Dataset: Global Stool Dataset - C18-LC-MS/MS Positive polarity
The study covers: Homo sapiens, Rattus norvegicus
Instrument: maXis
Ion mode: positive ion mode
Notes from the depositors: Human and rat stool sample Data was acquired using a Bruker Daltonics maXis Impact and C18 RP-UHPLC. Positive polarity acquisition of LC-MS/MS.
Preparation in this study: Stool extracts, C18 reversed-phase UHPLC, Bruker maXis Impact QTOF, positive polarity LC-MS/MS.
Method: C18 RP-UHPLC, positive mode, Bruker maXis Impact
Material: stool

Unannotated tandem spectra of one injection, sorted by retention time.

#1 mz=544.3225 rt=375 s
145.100 415
199.147 364
213.162 269
227.178 403
236.092 558
239.176 382
253.193 368
319.239 397
337.249 999
338.254 548
470.303 290
488.317 417
490.292 739
491.299 427

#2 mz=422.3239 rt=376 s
104.108 57
113.059 999
133.100 53
141.054 163
142.061 52
145.099 60
159.118 60
277.177 118
345.240 172
361.081 64
371.064 92
389.075 122
407.082 52
422.324 409

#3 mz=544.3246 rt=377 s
107.085 319
135.117 314
136.038 320
209.128 294
213.162 396
218.079 570
227.142 284
227.178 310
236.089 829
319.239 360
337.249 999
338.251 335
490.292 743
491.294 423

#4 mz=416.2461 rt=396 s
133.100 121
135.116 122
155.105 105
196.115 120
216.105 98
224.111 361
230.122 182
242.120 999
243.124 117
270.115 112
279.231 95
288.126 569
289.127 127
414.334 192

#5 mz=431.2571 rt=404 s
140.142 54
158.100 67
180.136 54
184.115 372
185.119 61
224.109 61
230.121 999
231.122 177
232.116 58
242.120 142
258.150 78
288.126 118
292.227 74
310.236 97

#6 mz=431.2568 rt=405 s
158.100 115
164.142 70
180.140 58
184.116 425
185.119 52
224.110 126
230.121 999
231.124 124
232.118 63
242.121 389
270.114 63
288.125 289
292.226 85
310.236 120

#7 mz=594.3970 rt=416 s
144.101 296
147.117 333
151.037 312
181.106 243
287.092 449
289.155 393
304.139 233
306.153 999
344.168 314
398.238 261
426.227 393
511.208 290
579.268 224
594.400 241

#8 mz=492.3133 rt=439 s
107.087 636
119.086 561
119.105 566
145.103 561
149.096 631
155.089 735
161.098 867
161.134 989
215.179 603
357.281 999
397.269 933
398.278 768
458.347 603
489.288 594

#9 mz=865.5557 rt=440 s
161.132 30
181.126 30
195.141 31
221.156 31
243.214 37
247.168 36
261.184 26
321.260 33
339.269 135
340.272 37
357.281 999
358.284 332
359.287 45
375.291 31

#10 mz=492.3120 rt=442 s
133.102 621
147.118 847
161.137 492
167.072 447
175.150 560
185.133 496
215.179 439
247.168 451
253.123 454
329.182 507
357.279 946
397.269 999
472.296 458
492.310 954

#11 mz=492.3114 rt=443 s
95.085 430
105.069 460
119.087 390
131.088 438
133.100 558
147.116 768
189.129 390
199.151 404
201.166 414
235.132 412
357.281 446
397.275 999
489.277 507
492.307 694

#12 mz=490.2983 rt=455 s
133.103 913
135.118 495
145.102 814
157.102 733
166.086 523
171.120 552
175.147 595
180.101 542
181.123 485
189.163 547
215.179 490
236.090 780
295.158 490
357.282 999

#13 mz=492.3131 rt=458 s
105.069 612
119.088 967
133.101 732
137.099 659
147.115 999
149.134 607
173.133 742
199.150 779
203.146 973
205.125 717
215.181 654
218.081 873
273.180 612
357.282 942

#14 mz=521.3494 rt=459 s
147.122 444
175.114 177
175.150 179
185.135 169
211.148 275
213.167 233
217.129 185
229.159 182
231.172 174
261.143 187
329.221 206
362.235 169
501.326 316
519.332 999

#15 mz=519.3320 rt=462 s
145.101 159
175.112 126
365.323 156
383.336 141
401.343 211
413.243 137
431.249 221
449.267 127
463.290 459
464.291 221
465.291 115
502.325 129
517.317 355
519.331 999

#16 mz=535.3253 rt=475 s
119.086 366
131.082 230
169.097 201
211.147 181
219.133 189
279.154 179
331.128 185
339.278 214
361.239 197
459.334 193
517.284 205
532.302 492
533.311 779
535.328 999

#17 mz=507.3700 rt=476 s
135.118 497
147.116 601
149.133 424
161.135 334
163.148 419
175.149 393
177.128 586
201.163 791
218.083 434
236.093 864
297.257 356
321.259 500
339.272 999
492.311 933

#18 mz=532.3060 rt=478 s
131.083 214
161.133 281
201.168 274
207.176 240
209.137 236
215.181 226
266.200 240
273.183 212
339.269 244
340.270 339
436.222 198
493.317 305
494.316 309
532.307 999

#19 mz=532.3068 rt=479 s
105.068 349
107.087 220
147.118 198
173.097 280
175.149 220
199.147 213
203.185 213
221.149 224
275.128 238
340.273 280
445.224 209
493.316 218
515.293 238
532.308 999

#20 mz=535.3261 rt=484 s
105.071 211
118.083 252
131.088 191
147.121 224
149.134 201
192.188 178
222.060 209
227.179 209
281.167 203
313.166 205
459.348 199
532.303 500
533.309 999
535.326 970

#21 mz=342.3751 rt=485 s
105.040 92
106.076 82
123.081 78
136.046 78
163.150 84
166.091 86
184.051 86
184.211 105
186.222 158
202.219 138
209.052 82
231.050 80
291.035 78
342.375 999

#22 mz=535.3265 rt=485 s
109.104 329
116.074 294
117.068 214
119.087 310
129.070 278
135.083 260
154.054 211
161.097 227
211.150 207
233.154 225
259.206 241
532.308 360
533.311 999
535.326 714

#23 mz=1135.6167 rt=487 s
211.146 56
339.271 69
492.314 999
493.317 405
494.322 93
508.310 123
509.312 72
510.323 591
511.328 240
512.331 53
526.318 150
527.316 56
528.334 205
529.334 67

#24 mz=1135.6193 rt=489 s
236.090 36
339.272 63
340.273 37
492.314 999
493.316 381
494.319 85
508.312 47
510.324 453
511.328 178
512.332 55
526.326 44
528.334 162
529.343 82
532.305 40

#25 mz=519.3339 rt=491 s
129.096 131
171.116 158
173.132 137
175.151 133
193.121 167
211.146 158
263.160 136
358.097 143
428.143 151
463.291 149
487.376 347
488.383 169
517.390 829
519.332 999

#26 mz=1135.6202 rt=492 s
136.040 27
321.255 40
339.269 109
490.299 28
492.314 999
492.395 30
493.315 421
494.318 74
510.325 392
511.325 124
512.326 39
528.333 385
529.336 111
702.210 28

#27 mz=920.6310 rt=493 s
321.259 47
337.245 54
339.269 159
355.266 66
373.272 48
492.313 999
493.318 336
494.322 49
508.310 176
510.323 277
511.328 128
526.321 136
527.322 85
528.333 176

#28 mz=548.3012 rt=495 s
349.084 43
492.083 100
510.096 226
511.098 78
512.287 69
528.104 128
529.112 69
529.352 36
530.121 45
530.289 186
532.310 88
546.117 125
546.350 60
548.301 999

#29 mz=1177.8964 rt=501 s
339.271 65
357.284 999
358.286 289
359.288 37
375.293 210
376.296 50
393.303 20
767.587 25
785.600 126
786.603 58

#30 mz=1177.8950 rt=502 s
339.271 56
357.283 999
358.285 238
359.288 24
375.292 146
376.296 35
785.598 73
786.601 39
